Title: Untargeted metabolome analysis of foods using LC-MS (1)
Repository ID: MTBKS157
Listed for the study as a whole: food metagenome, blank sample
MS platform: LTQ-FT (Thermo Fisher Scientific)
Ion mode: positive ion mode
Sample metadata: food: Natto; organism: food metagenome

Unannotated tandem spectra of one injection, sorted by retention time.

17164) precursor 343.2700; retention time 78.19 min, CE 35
325.3638 999
307.3223 29
297.2959 42

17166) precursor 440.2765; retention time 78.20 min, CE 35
422.1534 999
379.2614 54
299.2905 464

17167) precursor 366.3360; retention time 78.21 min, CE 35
307.2970 999

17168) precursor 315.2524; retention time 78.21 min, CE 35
298.9818 30
298.1586 999
280.1776 481
199.0760 29
186.8696 37

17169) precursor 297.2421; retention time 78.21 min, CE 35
279.1746 999
269.2974 43
261.1262 61
243.2190 22

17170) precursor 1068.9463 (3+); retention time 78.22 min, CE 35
1998.2946 216
1996.0233 317
1994.0104 406
1992.4528 659
1991.3297 403
1988.0018 162
1987.0989 227
1978.8733 309
1977.4016 867
1968.0287 757
1961.7115 999
1960.2430 471
1953.0951 819
1947.0651 172
1944.6307 657
1933.0066 351
1926.4840 190
1901.9960 249
1897.5238 871
1869.2053 470
1867.8063 163
1328.2472 137

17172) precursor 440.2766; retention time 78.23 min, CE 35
422.1699 999
379.2130 30
299.3381 418

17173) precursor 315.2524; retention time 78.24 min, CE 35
298.2269 999
280.1788 346
227.1321 42
199.0416 24
188.0214 30

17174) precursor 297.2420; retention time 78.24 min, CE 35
279.2437 999
268.7853 25
261.2533 62
251.0156 28
196.9795 24
184.0356 25

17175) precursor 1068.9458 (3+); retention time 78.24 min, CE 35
1996.3358 79
1978.9207 52
1976.8922 85
1966.2677 178
1963.5266 113
1962.0579 116
1953.9441 999
1952.6804 107
1944.4962 57
1934.7120 77
1934.0343 117
1931.2599 51
1924.3629 64
1919.0359 198
1905.4138 61
1904.3997 265
1902.6755 158
1898.7850 60
1893.9294 145
1882.5872 389
1881.1993 48
1836.9153 176

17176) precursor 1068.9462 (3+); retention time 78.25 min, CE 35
1999.0927 136
1993.7961 139
1989.9197 182
1982.9216 109
1978.0529 145
1977.2156 121
1976.0402 65
1975.0907 144
1972.3163 999
1963.2527 327
1959.2367 73
1957.8680 114
1956.6798 268
1949.8992 92
1925.3777 315
1923.3898 202
1921.2341 67
1920.2926 110
1912.1515 79
1899.3547 85
1850.0367 70
1749.3102 61

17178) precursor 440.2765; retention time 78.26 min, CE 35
422.1700 999
379.2013 57
299.3209 403

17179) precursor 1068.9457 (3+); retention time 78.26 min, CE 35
1998.5455 89
1996.5155 50
1994.5980 222
1990.8634 69
1990.2346 100
1988.0802 410
1981.6229 308
1971.8392 106
1964.9486 279
1953.5177 551
1947.6067 999
1944.9313 80
1932.2823 109
1921.7294 199
1914.3811 65
1908.4246 57
1896.6183 93
1889.3473 158
1885.6986 51
1845.3641 99
1809.7748 119
1737.6090 66

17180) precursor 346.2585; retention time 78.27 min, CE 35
328.2490 999
315.1081 46
310.1194 70
300.1950 80
297.1526 47
275.3174 26
215.1140 34
119.9522 68

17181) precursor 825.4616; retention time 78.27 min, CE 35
808.5749 215
807.9262 194
807.0831 999
805.8644 183
779.3824 181
770.4717 155
733.4128 409
728.6434 328
708.4967 165
698.0767 391
694.3721 181
662.7374 268
633.9202 315
601.2790 177
599.2668 249
581.3735 391
445.6870 190
423.8584 191
423.1192 793
409.1830 236
405.2932 183
365.6881 227

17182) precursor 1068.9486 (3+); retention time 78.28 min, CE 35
1998.3837 999
1992.9163 243
1989.6127 132
1987.9532 117
1987.1365 266
1985.5824 150
1983.4143 92
1982.7291 280
1976.7189 137
1975.7678 84
1968.0950 465
1966.0675 168
1961.2574 919
1958.8640 88
1957.8707 121
1954.3629 112
1940.4425 117
1937.8250 162
1936.3958 143
1885.4918 311
1680.5006 114
1328.6820 252

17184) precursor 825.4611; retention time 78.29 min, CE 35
816.9297 218
813.0607 361
807.4199 680
806.6338 661
804.8809 373
777.4634 175
765.6914 201
754.3631 121
748.6105 359
740.5953 160
718.6607 165
703.4805 137
698.1439 165
695.6245 157
693.6667 145
628.6058 121
608.6485 275
599.4131 175
581.4564 999
580.6136 211
563.4095 123
423.3897 685

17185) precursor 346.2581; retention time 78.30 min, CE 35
328.9899 22
328.2130 999
310.3371 50
300.1358 64
119.9071 93

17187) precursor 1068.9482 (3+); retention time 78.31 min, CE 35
1995.9474 95
1993.9587 500
1993.2760 115
1992.5795 642
1988.0906 334
1987.1517 90
1985.9357 73
1981.1960 999
1979.8756 112
1978.8536 89
1975.5958 335
1970.7404 227
1963.1451 122
1952.1893 126
1949.4724 83
1940.4442 65
1933.0709 136
1928.0795 182
1922.8680 77
1907.0861 123
1900.4713 65
1886.0189 267

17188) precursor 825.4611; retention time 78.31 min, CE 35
812.7818 133
808.1528 312
805.4039 91
736.4194 85
712.5521 210
697.1248 180
688.7604 300
677.9586 154
645.6122 417
623.3596 97
596.6159 259
585.6664 356
582.4183 999
581.3773 373
579.8268 113
547.4081 85
495.2794 99
470.1941 273
423.4233 388
337.3139 134
308.7833 90
256.1225 157

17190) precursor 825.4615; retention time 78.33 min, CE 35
807.6946 442
806.6624 330
793.7078 95
781.9317 239
746.5947 145
737.6234 190
733.4557 109
716.7567 126
709.5582 97
705.2490 88
698.6776 253
685.7163 337
674.3606 87
660.7475 88
644.8965 224
627.4587 126
581.4490 999
580.7695 547
468.9927 291
451.4064 116
423.3400 519
395.2255 89

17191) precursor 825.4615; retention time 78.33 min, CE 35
809.8625 184
807.5723 54
798.1029 109
790.5828 75
710.4783 610
678.5859 288
657.5520 374
650.5915 251
645.8173 144
630.6938 467
628.3026 346
582.3759 999
581.3431 898
565.4756 150
469.4531 158
423.6736 250
406.2751 270
386.6913 53
342.0397 176
338.9375 166
335.8239 148
315.8602 127

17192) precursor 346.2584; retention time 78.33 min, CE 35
338.4088 34
328.1520 999
311.3009 47
310.2807 35
300.3605 39
293.1022 28
275.1944 22
219.0914 37
214.9855 69
183.1652 39
127.0032 21
120.1097 68

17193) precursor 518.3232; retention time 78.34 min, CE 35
500.4105 999
447.7473 21
420.0117 23
312.7793 21
183.9822 861

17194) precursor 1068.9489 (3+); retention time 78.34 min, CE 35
1999.0823 376
1996.6013 255
1989.0774 303
1986.6786 145
1979.6364 177
1973.5579 780
1966.4163 900
1964.7645 381
1959.7902 120
1954.2706 999
1952.9044 81
1949.4036 93
1937.8909 306
1934.0778 226
1931.6326 108
1927.6998 98
1923.9156 227
1907.8073 203
1896.9973 101
1891.2659 139
1861.8464 169
1843.2831 97

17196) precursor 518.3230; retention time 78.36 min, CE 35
500.3625 999
498.3519 24
184.0395 797

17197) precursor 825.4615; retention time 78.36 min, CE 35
808.7740 93
808.0504 319
796.0802 97
790.3510 79
764.1694 79
684.4890 77
680.7382 112
645.5919 132
644.9095 134
628.3999 177
627.2844 200
600.0339 87
582.5242 504
581.4962 999
470.3777 102
469.2955 225
452.0727 183
424.3783 433
423.3843 759
405.4784 85
366.3993 193
365.3851 107

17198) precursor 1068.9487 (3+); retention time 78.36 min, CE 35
1998.2877 109
1996.8412 81
1994.2548 247
1993.4591 46
1992.4192 74
1991.3888 169
1989.4503 272
1979.2565 105
1974.8616 76
1967.6542 31
1958.5980 92
1956.5267 54
1952.8214 98
1938.8483 171
1922.1666 325
1906.4503 27
1904.1038 82
1893.2306 167
1885.4242 999
1869.0911 106
1868.2489 36
1862.7418 403

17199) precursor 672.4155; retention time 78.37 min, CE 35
662.8411 324
654.2033 999
651.1263 359
644.8058 189
637.2252 472
633.8399 236
627.7681 179
621.5551 197
608.3140 197
601.9519 329
594.9624 259
592.5739 359
551.3400 464
541.0927 565
522.2065 180
513.4404 232
475.5417 182
427.2585 280
410.1718 283
402.4575 183
313.2891 278
238.9425 200

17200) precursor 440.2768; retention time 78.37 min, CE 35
432.3477 29
424.2205 38
423.2672 999
422.2629 602
412.2834 30
395.4275 28
389.3819 33
380.1609 30
379.2849 28
369.2317 22
300.3352 274
299.2907 328
289.1614 24
257.1304 31

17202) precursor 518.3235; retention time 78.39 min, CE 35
500.4746 999
499.8557 71
184.1068 704

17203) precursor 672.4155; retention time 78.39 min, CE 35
672.4078 289
655.3625 766
654.4504 999
640.2858 250
637.5274 276
636.8340 830
613.7065 224
593.5891 305
574.5176 244
565.4218 319
541.1812 561
539.3619 311
534.5163 325
525.1541 434
507.5210 207
451.5498 205
441.1481 225
410.3218 260
341.3705 260
331.1438 469
326.2538 364
297.1426 203

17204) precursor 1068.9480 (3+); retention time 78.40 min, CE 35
1999.6473 999
1998.0189 677
1994.1818 185
1991.9662 232
1988.2655 482
1981.2190 99
1967.0759 754
1965.0177 95
1962.7502 95
1954.4095 165
1950.2640 371
1941.0741 205
1933.6884 188
1928.4095 703
1924.3093 367
1914.6975 115
1908.2760 222
1890.3544 667
1876.5310 91
1835.1277 145
1815.8414 301
1329.1017 93

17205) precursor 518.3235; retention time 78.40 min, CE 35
502.7124 27
501.3586 999
500.3826 340
472.7457 22
460.3049 27
452.9333 20
438.3840 35
389.3630 23
370.2682 39
347.0615 41
276.3372 20
243.9924 22
203.1651 21
185.0937 101
184.0159 749

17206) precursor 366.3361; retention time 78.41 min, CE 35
349.3811 28
308.3458 999
307.2913 464

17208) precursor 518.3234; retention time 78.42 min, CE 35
501.4597 999
500.5497 411
470.0452 27
185.0785 186
183.9860 762

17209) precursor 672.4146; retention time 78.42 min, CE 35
655.4183 899
654.0300 942
653.2258 309
651.3094 398
639.9280 412
638.3495 277
637.3576 999
613.7880 339
601.5936 489
600.6167 440
578.5491 298
570.7140 304
554.1588 275
551.3574 430
542.1024 702
540.5543 263
536.8203 296
519.6523 296
410.4929 390
352.4185 289
331.2543 360
313.2917 321

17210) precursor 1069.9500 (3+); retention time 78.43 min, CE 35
1994.4120 313
1982.6427 731
1979.8987 999
1974.7313 832
1968.7655 242
1957.2416 211
1953.4342 190
1948.7096 78
1946.8251 122
1945.1576 131
1938.4410 491
1917.8959 222
1911.3531 76
1910.0282 159
1896.5927 148
1857.8280 102
1850.7579 226
1831.6854 555
1768.9475 113
1759.8485 217
1328.8097 142
1202.1356 146

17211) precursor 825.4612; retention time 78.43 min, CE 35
809.6187 398
790.6420 896
783.9863 596
755.7884 236
748.7157 200
709.5325 193
696.5383 473
674.4875 247
667.6829 294
627.5228 258
600.3144 329
583.3871 681
582.3989 522
581.3347 429
516.4031 638
470.3524 756
453.4109 317
428.4647 192
425.4966 288
424.3759 999
423.4658 602
412.3758 385

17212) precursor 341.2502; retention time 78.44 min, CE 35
323.3366 999
305.2612 41
299.2214 29
295.2498 24
247.2633 61
245.2585 30
217.2152 24
160.9208 21

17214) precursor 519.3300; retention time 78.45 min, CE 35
509.7430 24
501.4021 780
500.3885 642
486.2260 29
421.5026 22
185.0701 103
183.9781 999

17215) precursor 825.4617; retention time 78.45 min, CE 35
817.9793 241
814.4124 160
795.0225 140
792.1335 98
789.4944 139
779.7007 244
754.2091 131
737.4516 104
709.3701 97
665.1920 163
652.4445 95
644.6285 114
629.2861 126
628.2592 155
601.2179 137
600.2144 107
583.5734 310
582.5549 999
581.3693 132
424.2022 179
423.3668 217
365.4216 142

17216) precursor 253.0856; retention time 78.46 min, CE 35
243.9651 91
239.1991 105
237.9614 122
235.2573 973
225.2429 409
217.2168 259
211.0693 65
207.0448 178
197.0053 79
195.0564 197
194.0867 64
193.1705 101
190.9905 95
183.1317 110
179.0847 130
159.1353 172
154.9723 183
151.9645 109
150.9472 999
125.1324 74
123.0527 93
94.9991 133

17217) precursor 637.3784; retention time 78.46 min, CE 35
628.4720 103
619.5191 474
618.7184 143
614.9507 76
604.3514 93
602.2120 105
601.3038 88
592.9474 61
559.8097 78
542.2397 180
524.2947 54
505.8797 49
475.3882 98
457.3663 599
439.2514 394
421.3262 118
397.2807 49
391.3005 67
355.2277 54
343.3174 105
313.3775 999
228.9271 66

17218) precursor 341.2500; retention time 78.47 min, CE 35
323.3788 999
305.1715 40
299.1923 23
271.1280 29
245.3088 22
231.2165 22
217.2136 20
163.1584 23
148.9831 23

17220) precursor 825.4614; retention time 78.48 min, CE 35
789.2030 95
776.0936 102
719.7095 133
684.4887 131
677.3599 89
647.1363 118
645.8838 177
637.7471 324
629.3895 73
627.7091 86
599.1747 71
583.4405 999
582.2303 986
581.3668 455
565.5933 117
470.2338 443
425.4094 83
424.3147 468
423.4329 408
406.2533 80
353.2906 127
285.3267 85

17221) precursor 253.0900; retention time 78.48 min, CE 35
238.0887 126
235.0136 782
225.0988 533
217.1508 525
211.1344 268
207.1546 265
205.0804 90
197.0986 165
194.1267 92
185.1370 125
179.8827 161
178.9453 84
177.1082 124
175.1493 107
167.1676 93
161.1080 197
156.9920 77
155.1447 119
151.0198 999
140.8903 253
129.0635 88
127.8682 82

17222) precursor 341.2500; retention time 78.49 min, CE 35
325.2910 29
323.2683 999
295.3022 27
247.3054 35
241.0236 21
174.9483 24
135.0239 20
109.0015 23

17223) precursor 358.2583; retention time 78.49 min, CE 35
341.2152 999
327.9511 33
323.1391 23
315.3518 25
265.2032 65
251.2237 144
240.2511 26
226.9597 36
161.9957 21

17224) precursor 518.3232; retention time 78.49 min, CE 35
511.9826 81
503.6099 77
502.4306 988
501.3612 999
498.4384 93
460.9270 97
456.3090 22
413.8339 59
411.3459 41
371.3467 32
360.7530 54
322.3990 24
227.1590 23
204.7716 36
186.0606 70
185.1474 134
183.9794 987
167.0083 36

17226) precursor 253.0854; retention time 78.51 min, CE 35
238.0504 118
236.2233 100
235.0469 999
229.2021 126
225.9693 184
224.9791 555
224.1194 46
217.0929 312
207.1714 69
197.2015 135
194.1189 46
185.0943 86
175.1548 58
169.0918 101
154.8811 99
152.1711 58
150.8639 773
146.9062 54
140.8734 63
128.9451 355
120.1289 111
114.9590 107

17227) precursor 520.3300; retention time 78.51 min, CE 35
511.6703 31
510.8903 123
502.4678 999
501.4474 650
486.6730 32
476.3388 56
466.1697 87
464.0620 42
455.1308 179
445.4730 35
415.0723 48
395.4147 128
393.0995 24
353.2846 42
342.2567 36
336.9547 38
334.8999 60
300.0466 80
268.2345 31
186.1500 73
185.1096 180
184.0902 529

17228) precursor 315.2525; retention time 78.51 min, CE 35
297.2050 999
279.2487 177
186.9838 45
156.0858 119

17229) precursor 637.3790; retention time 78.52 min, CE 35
627.7709 84
625.5403 91
619.3457 797
609.6777 80
601.1015 47
596.4938 52
583.3851 70
579.4977 53
576.0437 69
561.3413 208
522.7079 83
475.4200 58
467.4827 77
457.4412 341
439.5314 92
377.3196 57
354.8098 117
345.1851 63
341.3854 44
313.3677 999
296.6899 51
217.1075 123

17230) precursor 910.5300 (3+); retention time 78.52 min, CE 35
1998.4896 268
1996.8470 285
1995.1818 175
1991.2634 798
1983.9313 289
1982.3893 564
1978.4386 139
1973.4447 322
1968.4900 338
1956.6809 133
1955.0046 185
1945.4904 135
1941.3967 126
1927.5465 82
1925.7053 112
1922.7887 80
1918.7361 999
1906.9226 84
1899.4291 555
1897.5042 243
1886.4036 410
1780.7898 137

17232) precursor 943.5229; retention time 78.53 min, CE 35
925.7646 562
924.5531 504
920.1441 303
911.4121 223
905.7183 619
884.1530 735
883.1253 533
876.1951 345
862.9544 298
856.5451 459
833.8092 999
778.7798 281
776.9380 457
765.1378 324
625.5705 420
609.3141 328
599.3599 705
590.1323 236
584.3199 431
500.4890 229
491.1600 172
421.3077 506

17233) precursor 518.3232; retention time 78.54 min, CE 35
509.6824 85
502.4956 999
501.4752 586
496.8685 37
463.0520 22
462.2274 33
447.9791 21
431.1912 26
412.2525 21
405.0266 86
403.0863 34
389.2537 50
371.3566 26
355.2457 62
327.1627 21
289.2708 39
269.1549 32
186.0621 165
185.0704 324
184.0634 659
166.9999 45

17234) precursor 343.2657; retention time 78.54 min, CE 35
325.2964 999
307.2065 26

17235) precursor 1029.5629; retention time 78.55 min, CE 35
1017.1381 511
1012.2415 270
1001.2705 999
958.3494 471
898.6073 592
881.7535 111
851.6416 132
819.3473 175
810.5173 323
767.4329 627
748.0571 291
740.0291 329
732.7914 318
695.6366 429
670.3173 522
622.9730 742
597.6133 150
527.3550 257
424.0137 256
407.2395 234
377.2027 185
368.6711 122

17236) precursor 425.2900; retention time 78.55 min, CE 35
416.9280 233
415.0534 74
407.1765 767
389.4768 74
382.4686 39
381.4611 26
371.3255 383
359.3808 999
343.3674 72
341.3829 318
308.9279 40
289.0908 35
287.1374 72
283.1099 72
273.2473 92
263.1404 168
245.2175 132
200.9818 65
191.0921 46
179.0089 75
147.0156 92
137.1516 38

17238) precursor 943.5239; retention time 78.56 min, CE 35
925.5536 999
901.9351 171
900.8818 293
882.8669 84
874.4453 96
828.7241 288
825.7740 181
734.1498 215
728.0494 108
697.7604 59

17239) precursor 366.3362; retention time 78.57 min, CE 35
307.2883 999

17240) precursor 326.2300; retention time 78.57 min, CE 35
309.3730 999
308.1737 416
306.2900 28
280.1439 124
270.1841 34
269.2585 24
264.3154 33
256.0346 21
242.2382 36
228.1205 34
207.2248 151
189.0941 109
120.0317 222
